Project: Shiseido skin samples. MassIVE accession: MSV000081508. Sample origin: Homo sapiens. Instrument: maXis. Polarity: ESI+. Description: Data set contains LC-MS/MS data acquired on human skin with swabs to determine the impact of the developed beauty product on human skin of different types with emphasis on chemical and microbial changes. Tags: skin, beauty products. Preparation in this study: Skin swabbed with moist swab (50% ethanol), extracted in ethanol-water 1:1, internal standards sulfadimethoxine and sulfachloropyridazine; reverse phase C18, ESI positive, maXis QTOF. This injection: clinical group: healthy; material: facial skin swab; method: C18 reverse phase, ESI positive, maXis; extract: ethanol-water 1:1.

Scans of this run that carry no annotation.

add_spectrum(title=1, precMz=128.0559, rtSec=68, productMz=np.array([114.0439, 105.0441, 115.0488, 109.0258, 114.9974, 99.0057, 110.9609, 108.9918, 117.0120]), intensity=np.array([1000, 333, 271, 233, 233, 152, 150, 111, 49]))

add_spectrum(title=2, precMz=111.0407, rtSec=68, productMz=np.array([97.0311, 79.0181, 88.0230, 109.0391, 74.9775, 89.9345]), intensity=np.array([1000, 628, 592, 318, 258, 253]))

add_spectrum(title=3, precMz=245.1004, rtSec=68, productMz=np.array([245.0992, 230.9306, 220.0010, 239.9339, 188.0676, 221.9904, 173.0454, 187.1027, 158.0186, 187.9157]), intensity=np.array([1000, 167, 110, 99, 94, 81, 72, 70, 66, 66]))

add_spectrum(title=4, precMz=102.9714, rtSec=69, productMz=np.array([84.9620, 102.9696, 88.0229, 97.0311, 91.0274, 100.0348, 79.0165]), intensity=np.array([1000, 505, 297, 268, 217, 197, 24]))

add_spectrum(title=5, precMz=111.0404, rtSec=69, productMz=np.array([88.0241, 97.0315, 99.0147, 100.0449, 100.9009]), intensity=np.array([1000, 373, 344, 70, 67]))

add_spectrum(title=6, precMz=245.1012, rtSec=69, productMz=np.array([245.1004, 97.0638, 190.9562, 230.9322, 221.9212, 171.1213, 233.9281, 203.9129, 235.8375, 234.8891, 157.1117, 191.0725, 216.9738, 198.9574]), intensity=np.array([1000, 111, 100, 99, 96, 94, 94, 89, 88, 71, 60, 60, 60, 57]))

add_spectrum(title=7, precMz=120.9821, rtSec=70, productMz=np.array([84.9609, 102.9699, 120.9803, 105.0028, 102.9301]), intensity=np.array([1000, 760, 493, 50, 45]))

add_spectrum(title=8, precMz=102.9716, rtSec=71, productMz=np.array([97.0302, 84.9610, 102.9733, 100.0334, 88.0218, 79.0192]), intensity=np.array([1000, 824, 695, 528, 520, 442]))

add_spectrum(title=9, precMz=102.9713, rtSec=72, productMz=np.array([84.9591, 97.0298, 88.0220, 80.0153]), intensity=np.array([1000, 520, 288, 220]))

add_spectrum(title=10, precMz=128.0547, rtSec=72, productMz=np.array([114.0459, 123.0508, 87.0300, 117.0492, 108.9896, 99.0032, 97.0067, 105.0383]), intensity=np.array([1000, 659, 538, 523, 355, 327, 262, 89]))

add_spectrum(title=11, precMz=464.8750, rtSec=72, productMz=np.array([464.8735, 446.8692, 428.8511, 314.8556, 368.9067, 410.8383, 447.8665, 350.8818, 448.8992, 429.8569, 230.9366, 430.8719, 251.9955, 400.9169]), intensity=np.array([1000, 738, 555, 395, 370, 352, 334, 332, 330, 318, 300, 289, 284, 278]))

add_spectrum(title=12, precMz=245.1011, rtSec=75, productMz=np.array([245.1027, 227.0473, 158.0247, 208.0612, 221.9285, 181.9987, 216.1227, 224.0323, 229.1319]), intensity=np.array([1000, 121, 98, 70, 69, 62, 60, 44, 39]))

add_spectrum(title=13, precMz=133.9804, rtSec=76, productMz=np.array([124.9742, 133.9844, 115.9735, 116.9658, 117.0904, 107.0604, 107.1164]), intensity=np.array([1000, 602, 515, 354, 347, 131, 109]))

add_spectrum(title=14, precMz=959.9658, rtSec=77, productMz=np.array([959.9797, 595.7789, 297.8488, 679.1771, 337.9362, 860.3418, 798.7263, 886.6782, 958.1003, 467.9450, 941.4645, 881.7693, 824.4059, 722.6937]), intensity=np.array([1000, 448, 336, 306, 276, 254, 250, 243, 231, 194, 153, 149, 123, 116]))

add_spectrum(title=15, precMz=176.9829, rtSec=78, productMz=np.array([176.9810, 141.9602, 157.9828, 159.9640, 165.0478, 142.9817, 107.0106, 158.0266]), intensity=np.array([1000, 186, 184, 176, 156, 147, 39, 39]))

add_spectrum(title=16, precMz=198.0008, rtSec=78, productMz=np.array([198.0029, 158.0120, 174.9841, 196.1235, 178.9875, 156.9743, 176.0066, 167.0166, 192.9799]), intensity=np.array([1000, 338, 314, 262, 230, 181, 178, 157, 149]))

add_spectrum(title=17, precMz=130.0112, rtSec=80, productMz=np.array([121.9959, 118.0099, 94.0662, 125.0498, 127.0331]), intensity=np.array([1000, 944, 916, 646, 604]))

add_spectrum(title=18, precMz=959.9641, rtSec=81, productMz=np.array([959.9666, 894.3251, 663.7971, 769.7249, 794.1757, 646.6702, 835.1907, 795.1109, 822.1393, 847.9438, 957.9786, 669.6968, 690.6160, 432.8392]), intensity=np.array([1000, 309, 271, 218, 202, 193, 174, 157, 152, 138, 138, 113, 113, 102]))

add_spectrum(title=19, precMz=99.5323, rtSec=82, productMz=np.array([97.0289, 82.0247, 88.0217]), intensity=np.array([1000, 969, 854]))

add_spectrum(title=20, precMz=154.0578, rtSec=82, productMz=np.array([154.0567, 142.9854, 125.0021, 132.0458, 144.1291, 131.9726, 95.0866, 124.9743, 125.0500, 136.0729, 113.9642, 106.9942]), intensity=np.array([1000, 432, 317, 249, 236, 215, 208, 204, 197, 141, 130, 102]))

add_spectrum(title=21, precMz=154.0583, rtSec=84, productMz=np.array([154.0580, 106.9932, 128.0400, 79.0196, 105.0420, 114.0475, 132.0482, 124.9831, 97.0067, 144.0324, 133.9814, 134.9831]), intensity=np.array([1000, 125, 125, 115, 111, 111, 110, 105, 99, 91, 90, 78]))

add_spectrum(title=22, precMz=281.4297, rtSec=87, productMz=np.array([278.9192, 269.9167, 271.9148, 89.0606, 184.9439, 212.9171, 120.0785, 237.8321, 205.9044, 133.0836, 222.9308, 194.9128, 263.0900, 235.0554]), intensity=np.array([1000, 917, 694, 546, 537, 472, 463, 428, 397, 384, 358, 310, 297, 292]))

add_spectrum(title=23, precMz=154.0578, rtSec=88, productMz=np.array([154.0582, 141.0567, 97.9574, 144.0512, 110.0275, 109.0138, 142.9734, 135.0978, 143.1519, 113.9675]), intensity=np.array([1000, 161, 118, 111, 110, 92, 88, 50, 24, 12]))

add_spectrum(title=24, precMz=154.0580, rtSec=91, productMz=np.array([154.0586, 132.0430, 125.0064, 89.0605, 106.9943, 97.0109, 118.9978, 145.0151, 126.0060, 145.0499, 134.9904, 136.9457]), intensity=np.array([1000, 117, 97, 57, 45, 41, 38, 36, 34, 34, 30, 24]))

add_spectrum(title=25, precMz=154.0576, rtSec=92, productMz=np.array([154.0569, 132.0475, 141.0471, 119.0369, 126.0186, 100.9919, 135.9444, 136.0753, 106.9914, 141.1298]), intensity=np.array([1000, 444, 275, 221, 110, 99, 93, 88, 58, 29]))

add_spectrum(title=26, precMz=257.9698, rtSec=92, productMz=np.array([239.1476, 240.1498, 252.9611, 241.1566, 237.0636, 89.0620, 177.1113, 133.0908, 240.1991, 235.9888, 231.9286, 216.0196, 230.9095, 234.9525]), intensity=np.array([1000, 500, 332, 289, 276, 249, 231, 220, 211, 197, 188, 186, 186, 170]))

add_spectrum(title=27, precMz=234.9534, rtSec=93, productMz=np.array([234.9536, 219.0525, 198.9308, 216.9387, 191.0580, 209.0730, 110.9799, 187.0025, 174.9706, 217.9431, 152.9346, 224.9320, 189.0507, 101.0630]), intensity=np.array([1000, 325, 167, 150, 148, 107, 96, 87, 86, 83, 80, 80, 75, 70]))

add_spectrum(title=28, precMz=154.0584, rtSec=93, productMz=np.array([154.0563, 97.0067, 145.0569, 125.0027, 132.0422, 134.9917, 133.9899, 106.9921, 123.0369, 137.0173, 110.0147, 116.9742, 145.0205]), intensity=np.array([1000, 188, 179, 171, 154, 133, 127, 111, 111, 106, 99, 54, 17]))

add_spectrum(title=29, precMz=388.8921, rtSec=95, productMz=np.array([388.8945, 368.8830, 328.9271, 318.8689, 372.8962, 306.9010, 334.8677, 354.1736, 238.8728, 354.8759, 309.9114, 316.8459, 311.3309, 251.0783]), intensity=np.array([1000, 278, 273, 263, 214, 209, 197, 195, 183, 181, 169, 169, 163, 162]))

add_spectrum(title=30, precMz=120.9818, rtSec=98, productMz=np.array([84.9606, 102.9708, 120.9826, 88.0239]), intensity=np.array([1000, 436, 289, 43]))

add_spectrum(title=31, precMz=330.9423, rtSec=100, productMz=np.array([312.9243, 294.9255, 329.1949, 157.0824, 260.9680, 308.9230, 314.9337, 193.9490, 177.9188, 214.9232, 330.9381, 321.9515, 296.9165, 236.9785]), intensity=np.array([1000, 494, 494, 367, 342, 340, 337, 335, 318, 286, 286, 281, 254, 245]))

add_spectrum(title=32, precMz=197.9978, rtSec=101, productMz=np.array([174.9816, 196.1335, 178.9749, 188.9728, 194.9030, 181.9877, 179.0777, 84.9656, 160.9653]), intensity=np.array([1000, 465, 373, 327, 323, 281, 277, 231, 85]))

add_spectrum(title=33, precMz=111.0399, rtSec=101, productMz=np.array([79.0185, 100.0343, 87.0058, 91.0238, 90.9708, 108.8538, 109.0295]), intensity=np.array([1000, 775, 577, 406, 176, 158, 122]))

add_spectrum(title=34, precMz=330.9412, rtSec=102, productMz=np.array([312.9251, 258.8978, 294.9185, 313.9302, 314.9250, 286.8858, 295.9117, 275.9202, 317.9146, 149.0620, 135.0679, 199.1810, 254.8807, 270.9083]), intensity=np.array([1000, 663, 660, 454, 448, 409, 409, 307, 281, 266, 242, 236, 236, 200]))

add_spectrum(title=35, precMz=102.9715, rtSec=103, productMz=np.array([84.9604, 97.0294, 88.0260, 79.0304, 79.0714]), intensity=np.array([1000, 181, 173, 30, 22]))

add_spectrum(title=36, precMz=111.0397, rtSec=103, productMz=np.array([88.0238, 97.0313, 100.0344, 79.0203, 103.0555]), intensity=np.array([1000, 883, 874, 703, 388]))

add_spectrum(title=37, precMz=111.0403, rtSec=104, productMz=np.array([99.5312, 90.5269, 98.5115, 88.0232, 97.0322, 100.0294]), intensity=np.array([1000, 736, 510, 409, 340, 124]))

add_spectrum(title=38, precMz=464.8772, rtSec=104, productMz=np.array([464.8751, 428.8485, 314.8541, 374.8167, 446.8628, 368.8904, 332.8641, 350.8760, 410.8405, 392.8673, 362.7928, 409.3273, 392.8377, 429.8609]), intensity=np.array([1000, 689, 419, 419, 414, 378, 361, 333, 307, 275, 240, 230, 229, 215]))

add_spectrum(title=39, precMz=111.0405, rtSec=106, productMz=np.array([88.0248, 97.0304, 79.0193, 96.0120, 80.0163, 104.9021, 93.0736, 88.1202]), intensity=np.array([1000, 919, 673, 312, 237, 208, 75, 40]))

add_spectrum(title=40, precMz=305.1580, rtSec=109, productMz=np.array([305.1566, 254.8995, 269.9231, 303.1446, 213.8831, 277.0928, 287.0218, 233.1136, 287.9937, 271.7098, 209.0081, 230.9281, 303.1764, 276.9312]), intensity=np.array([1000, 112, 112, 101, 90, 89, 88, 76, 74, 64, 62, 61, 61, 57]))

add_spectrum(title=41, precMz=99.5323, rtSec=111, productMz=np.array([97.0294, 88.0221, 88.0457]), intensity=np.array([1000, 839, 52]))

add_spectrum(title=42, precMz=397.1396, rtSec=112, productMz=np.array([351.1334, 263.0854, 307.1057, 352.1346, 219.0542, 353.1451, 110.0758, 311.9235, 241.9341, 256.8820, 353.2145, 320.8839, 277.9836, 332.8524]), intensity=np.array([1000, 119, 110, 71, 68, 56, 53, 44, 43, 39, 38, 38, 36, 34]))

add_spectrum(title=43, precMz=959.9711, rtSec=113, productMz=np.array([959.9650, 719.9832, 941.6221, 908.5599, 579.7556, 254.9570, 588.7662, 777.3485, 865.0664, 871.6152, 957.9811, 581.9482, 777.1704, 728.6737]), intensity=np.array([1000, 111, 93, 90, 84, 83, 75, 73, 69, 59, 59, 58, 56, 46]))

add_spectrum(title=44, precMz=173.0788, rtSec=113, productMz=np.array([173.0783, 133.9830, 115.9726, 163.9626, 162.0072, 115.0057, 84.9584, 131.9283]), intensity=np.array([1000, 232, 195, 157, 142, 99, 81, 53]))

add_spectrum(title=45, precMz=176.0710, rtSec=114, productMz=np.array([176.0702, 154.0576, 156.9737, 132.0413, 158.0014, 167.0656, 133.9747, 143.0021, 140.9640, 159.9726, 136.0716, 125.0026, 141.9582, 158.9586]), intensity=np.array([1000, 138, 92, 66, 64, 44, 37, 35, 34, 30, 26, 17, 16, 14]))

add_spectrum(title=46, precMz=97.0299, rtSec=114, productMz=np.array([97.0078]), intensity=np.array([1000]))

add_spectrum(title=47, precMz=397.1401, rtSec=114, productMz=np.array([351.1326, 307.1040, 352.1367, 263.0807, 219.0545, 175.0264, 154.0595, 308.1046, 353.1339, 314.0707, 281.0895, 264.0891, 308.2715, 335.9091]), intensity=np.array([1000, 217, 187, 107, 69, 39, 31, 28, 28, 26, 26, 25, 25, 25]))

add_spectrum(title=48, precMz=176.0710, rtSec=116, productMz=np.array([176.0696, 154.0583, 158.9744, 138.9627, 156.9753, 117.0364, 132.0450, 153.0492, 141.0500, 158.0094, 163.9620, 116.9770, 157.9707, 145.0174]), intensity=np.array([1000, 140, 57, 39, 37, 31, 28, 26, 26, 24, 21, 17, 17, 15]))

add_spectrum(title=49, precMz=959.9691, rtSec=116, productMz=np.array([959.9646, 825.6866, 783.7092, 900.6447, 245.1213, 785.6827, 698.6866, 957.9777, 907.1367, 364.9610, 827.1461, 561.2820, 924.6317, 807.6273]), intensity=np.array([1000, 294, 267, 208, 206, 203, 190, 182, 163, 150, 142, 102, 78, 53]))

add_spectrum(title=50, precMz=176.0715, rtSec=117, productMz=np.array([176.0707, 154.0558, 156.9751, 132.0431, 158.9728, 106.9937, 158.0029, 138.9584, 145.0236, 164.9804, 165.0275, 140.9588, 158.9401, 136.0832]), intensity=np.array([1000, 136, 107, 92, 55, 53, 48, 41, 32, 29, 29, 28, 26, 25]))

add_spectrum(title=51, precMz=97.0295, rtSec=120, productMz=np.array([78.9986, 80.5073]), intensity=np.array([1000, 185]))

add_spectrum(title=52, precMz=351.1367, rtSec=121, productMz=np.array([351.1349, 307.1078, 349.1971, 312.9297, 219.0603, 127.0923, 189.0427, 338.3844, 273.0541, 328.9185, 275.8617, 267.0459, 298.8915, 304.1628]), intensity=np.array([1000, 198, 166, 113, 106, 103, 98, 98, 93, 92, 88, 87, 87, 87]))

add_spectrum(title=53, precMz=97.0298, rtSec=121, productMz=np.array([79.0222]), intensity=np.array([1000]))

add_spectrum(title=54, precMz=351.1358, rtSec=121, productMz=np.array([351.1346, 263.0813, 338.8844, 245.0708, 332.8926, 339.9053, 261.9178, 175.0309, 123.0856, 279.9353, 298.8971, 349.2910, 264.0757, 273.8906]), intensity=np.array([1000, 186, 136, 128, 122, 107, 107, 105, 102, 101, 95, 92, 91, 91]))

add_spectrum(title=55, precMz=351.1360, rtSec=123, productMz=np.array([351.1336, 299.8969, 321.3878, 254.8761, 303.1969, 273.9326, 245.0551, 201.0408, 216.9349, 335.3742, 278.8674, 310.8735, 307.1396, 151.0441]), intensity=np.array([1000, 255, 228, 224, 220, 201, 199, 193, 193, 193, 184, 184, 171, 169]))

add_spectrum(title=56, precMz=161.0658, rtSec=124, productMz=np.array([161.0649, 139.0524, 117.0387, 143.9955, 126.0436, 145.0171, 148.0567, 84.9607, 135.0497, 152.0607, 144.1010, 104.0301, 136.0526, 119.0022]), intensity=np.array([1000, 220, 69, 62, 53, 48, 36, 33, 32, 31, 19, 18, 14, 13]))

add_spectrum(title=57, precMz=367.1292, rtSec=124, productMz=np.array([321.1222, 322.1262, 277.0963, 233.0684, 251.0808, 278.0990, 207.0517, 367.1273, 321.1841, 189.0459, 259.0874, 181.0373, 295.1007, 344.9302]), intensity=np.array([1000, 177, 136, 74, 55, 34, 31, 25, 22, 20, 19, 18, 18, 17]))

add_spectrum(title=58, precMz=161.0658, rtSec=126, productMz=np.array([161.0654, 139.0513, 148.0590, 143.9975, 125.9861, 100.9906, 126.0459, 117.0381, 113.0357, 84.9619, 95.0277, 137.0077, 152.0588, 145.0224]), intensity=np.array([1000, 168, 81, 50, 37, 34, 27, 16, 16, 16, 14, 14, 13, 13]))

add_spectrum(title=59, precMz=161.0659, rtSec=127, productMz=np.array([161.0647, 139.0524, 143.9972, 126.0431, 117.0398, 148.0567, 84.9594, 100.9932, 145.0177, 125.9871, 140.0610, 130.0467, 104.0327, 113.0365]), intensity=np.array([1000, 130, 52, 49, 37, 34, 25, 22, 21, 15, 12, 11, 10, 10]))

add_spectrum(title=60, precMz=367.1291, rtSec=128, productMz=np.array([321.1224, 277.0961, 322.1265, 233.0691, 251.0814, 207.0546, 189.0429, 367.1245, 323.1327, 184.9412, 359.8709, 181.0358, 321.0148, 234.0772]), intensity=np.array([1000, 179, 122, 97, 66, 53, 47, 39, 22, 15, 11, 10, 10, 10]))

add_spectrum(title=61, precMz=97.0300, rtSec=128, productMz=np.array([78.9991]), intensity=np.array([1000]))

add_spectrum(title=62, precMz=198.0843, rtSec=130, productMz=np.array([198.0821, 176.0701, 154.0586, 167.0614, 174.9876, 194.9898, 148.9433, 145.0203, 132.0442, 126.0412, 194.0453, 156.9721, 153.1072, 189.0510]), intensity=np.array([1000, 178, 131, 52, 36, 22, 20, 18, 18, 17, 17, 16, 16, 15]))

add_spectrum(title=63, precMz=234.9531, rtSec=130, productMz=np.array([234.9515, 198.9318, 216.9446, 175.1171, 95.0278, 219.9989, 112.9905, 224.9410, 207.0521, 127.0050, 224.0445, 178.0915, 182.0253, 218.9290]), intensity=np.array([1000, 191, 132, 108, 107, 100, 97, 94, 84, 83, 73, 68, 67, 65]))

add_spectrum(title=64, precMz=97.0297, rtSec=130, productMz=np.array([97.0077, 97.3645]), intensity=np.array([1000, 26]))

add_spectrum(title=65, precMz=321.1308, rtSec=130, productMz=np.array([260.9104, 321.1315, 303.1638, 307.8998, 275.1115, 241.9443, 319.1333, 271.8665, 225.0027, 190.9115, 308.9132, 101.0631, 219.8772, 254.8719]), intensity=np.array([1000, 972, 853, 687, 602, 583, 569, 555, 550, 517, 507, 488, 460, 450]))

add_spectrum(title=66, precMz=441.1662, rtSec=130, productMz=np.array([395.1593, 396.1635, 263.0782, 351.1305, 307.1059, 219.0584, 189.0449, 215.0607, 397.1711, 352.1412, 251.0821, 207.0564, 308.1037, 322.8918]), intensity=np.array([1000, 245, 103, 80, 69, 61, 41, 37, 32, 31, 29, 23, 17, 16]))

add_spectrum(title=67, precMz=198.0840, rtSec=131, productMz=np.array([198.0837, 176.0703, 154.0572, 132.0454, 181.0393, 189.0436, 177.0735, 145.0544, 153.9720, 175.0253, 157.0224, 174.9870, 117.0387, 163.0200]), intensity=np.array([1000, 215, 52, 29, 21, 13, 11, 11, 8, 7, 7, 7, 7, 7]))

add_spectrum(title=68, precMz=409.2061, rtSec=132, productMz=np.array([409.2018, 388.8956, 370.8889, 347.1660, 316.8544, 352.8781, 341.9728, 338.9053, 397.8646, 344.6628, 223.9396, 406.8982, 329.9317, 251.1122]), intensity=np.array([1000, 418, 255, 227, 225, 223, 200, 188, 186, 170, 163, 163, 154, 150]))

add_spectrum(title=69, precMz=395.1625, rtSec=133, productMz=np.array([395.1654, 351.1371, 307.1059, 207.0553, 393.2050, 219.0438, 308.1072, 315.7055, 374.8991, 263.0843, 322.3447, 323.2299, 348.1755, 213.0168]), intensity=np.array([1000, 145, 126, 61, 50, 48, 45, 37, 35, 35, 35, 35, 32, 31]))

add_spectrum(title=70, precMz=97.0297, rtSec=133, productMz=np.array([78.9963]), intensity=np.array([1000]))

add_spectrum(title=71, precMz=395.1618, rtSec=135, productMz=np.array([395.1642, 351.1311, 307.1115, 263.0773, 289.0878, 334.8790, 366.2142, 292.9024, 308.1384, 331.1324, 313.0777, 270.8750, 271.9316, 387.7445]), intensity=np.array([1000, 119, 89, 82, 78, 71, 70, 68, 64, 63, 62, 61, 60, 59]))

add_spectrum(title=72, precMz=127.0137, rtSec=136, productMz=np.array([114.0440, 89.9388, 118.0025, 108.9635, 117.0153, 117.0837]), intensity=np.array([1000, 788, 758, 629, 614, 136]))

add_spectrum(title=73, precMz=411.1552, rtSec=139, productMz=np.array([365.1479, 366.1529, 277.0958, 321.1230, 233.0712, 207.0523, 251.0798, 367.1523, 189.0439, 322.1250, 295.1041, 278.1003, 231.0544, 388.8918]), intensity=np.array([1000, 134, 124, 98, 89, 67, 62, 39, 32, 23, 17, 15, 13, 12]))

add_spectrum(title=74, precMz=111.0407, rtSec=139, productMz=np.array([88.0229, 97.0283, 79.0191, 77.9984]), intensity=np.array([1000, 772, 764, 551]))

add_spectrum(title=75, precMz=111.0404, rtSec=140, productMz=np.array([97.0283, 88.0217, 99.9993, 87.0012]), intensity=np.array([1000, 894, 340, 117]))

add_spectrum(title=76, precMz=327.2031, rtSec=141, productMz=np.array([327.2068, 133.0900, 178.1164, 177.1040, 159.0325, 175.9360, 221.1380, 308.9106, 268.8884, 293.8699, 320.6810, 211.0725, 193.0187, 230.9334]), intensity=np.array([1000, 329, 214, 191, 175, 167, 157, 157, 151, 148, 144, 136, 133, 126]))

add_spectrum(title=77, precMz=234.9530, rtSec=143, productMz=np.array([234.9507, 223.0786, 198.9287, 207.0618, 200.9273, 222.0868, 217.9489, 86.0995, 214.9451, 227.0861, 163.0295, 135.0831, 225.0590, 216.0427]), intensity=np.array([1000, 147, 134, 130, 125, 121, 118, 116, 104, 99, 97, 86, 70, 66]))

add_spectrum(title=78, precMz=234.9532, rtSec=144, productMz=np.array([234.9527, 216.9464, 198.9344, 219.0508, 214.0891, 189.1252, 225.0612, 199.9328, 119.0000, 195.0156, 200.9298, 174.9317, 133.0610]), intensity=np.array([1000, 242, 186, 134, 127, 107, 96, 77, 76, 63, 55, 48, 18]))

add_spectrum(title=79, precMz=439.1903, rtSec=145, productMz=np.array([439.1945, 416.6882, 284.8732, 263.0805, 395.1536, 207.0565, 266.8546, 260.8356, 377.8443, 351.1531, 437.2002, 421.3470, 209.0566, 352.8635]), intensity=np.array([1000, 107, 102, 97, 92, 87, 80, 78, 78, 73, 73, 70, 69, 69]))

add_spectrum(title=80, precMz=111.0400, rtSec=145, productMz=np.array([97.0296, 100.0342, 79.0189, 92.9568, 88.0257]), intensity=np.array([1000, 786, 337, 312, 214]))

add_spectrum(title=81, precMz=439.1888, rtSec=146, productMz=np.array([396.8676, 412.3778, 315.3808, 410.8582, 314.8542, 376.1827, 262.9118, 390.1747, 429.3474, 153.0111, 424.8345, 292.0891, 303.0778, 271.1507]), intensity=np.array([1000, 993, 910, 902, 880, 842, 782, 707, 707, 692, 639, 587, 579, 571]))

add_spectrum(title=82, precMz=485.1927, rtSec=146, productMz=np.array([439.1856, 464.8706, 440.1899, 482.8980, 428.8571, 483.2149, 446.8607, 314.8505, 368.8791, 458.3287, 392.8303, 263.0778, 441.1729, 388.8913]), intensity=np.array([1000, 377, 311, 259, 214, 196, 170, 163, 153, 146, 143, 138, 134, 133]))

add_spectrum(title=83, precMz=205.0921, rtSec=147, productMz=np.array([205.0914, 183.0784, 161.0657, 189.0454, 139.0520, 126.0441, 181.0376, 174.0734, 148.0578, 188.9741, 152.0596]), intensity=np.array([1000, 129, 93, 22, 14, 9, 9, 8, 8, 6, 5]))

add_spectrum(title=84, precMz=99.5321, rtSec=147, productMz=np.array([97.0073, 97.0292]), intensity=np.array([1000, 722]))

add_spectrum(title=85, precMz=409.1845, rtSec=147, productMz=np.array([409.1839, 365.1411, 350.8776, 334.8622, 241.9447, 196.9082, 223.9267, 301.7133, 339.2486, 398.8553, 310.9055, 322.1310, 368.8866, 233.0587]), intensity=np.array([1000, 13, 13, 11, 11, 10, 9, 8, 8, 7, 7, 7, 7, 7]))

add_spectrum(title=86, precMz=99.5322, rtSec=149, productMz=np.array([88.0243, 99.5290]), intensity=np.array([1000, 232]))

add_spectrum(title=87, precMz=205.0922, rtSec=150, productMz=np.array([205.0902, 183.0738, 168.9243, 124.9736, 142.9848, 193.0669, 195.9845, 182.9820, 198.9567, 189.0885, 185.9677, 186.0208, 170.9657]), intensity=np.array([1000, 259, 166, 155, 126, 110, 100, 98, 83, 77, 76, 62, 58]))

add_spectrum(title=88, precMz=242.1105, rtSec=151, productMz=np.array([242.1100, 167.0658, 220.0959, 189.0765, 176.0715, 174.0742, 207.0588, 198.0832, 152.0585, 189.0411, 145.0524, 211.0900, 219.0506, 153.0590]), intensity=np.array([1000, 149, 136, 94, 47, 42, 39, 35, 26, 23, 18, 15, 13, 11]))

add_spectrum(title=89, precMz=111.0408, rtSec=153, productMz=np.array([99.5313, 88.0222, 98.5110, 90.5260, 81.5147, 79.0177, 89.5088, 101.5288, 108.5361, 98.6379, 109.0419]), intensity=np.array([1000, 400, 301, 285, 269, 205, 165, 153, 68, 60, 58]))

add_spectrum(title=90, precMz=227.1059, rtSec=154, productMz=np.array([227.1051, 205.0915, 183.0787, 161.0676, 207.0539, 189.0438, 174.0746, 196.0842, 152.0615, 225.0680, 181.0454, 139.0479, 182.0704, 148.0584]), intensity=np.array([1000, 250, 100, 81, 55, 35, 22, 19, 15, 13, 12, 9, 9, 8]))

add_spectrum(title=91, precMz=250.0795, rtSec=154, productMz=np.array([250.0806, 193.0649, 107.0472, 237.0275, 241.0764, 219.0246, 133.0448, 182.9426, 201.0121, 170.9972, 115.0365, 85.0283, 239.0617, 87.0443]), intensity=np.array([1000, 259, 167, 160, 151, 142, 116, 106, 104, 90, 90, 89, 81, 78]))
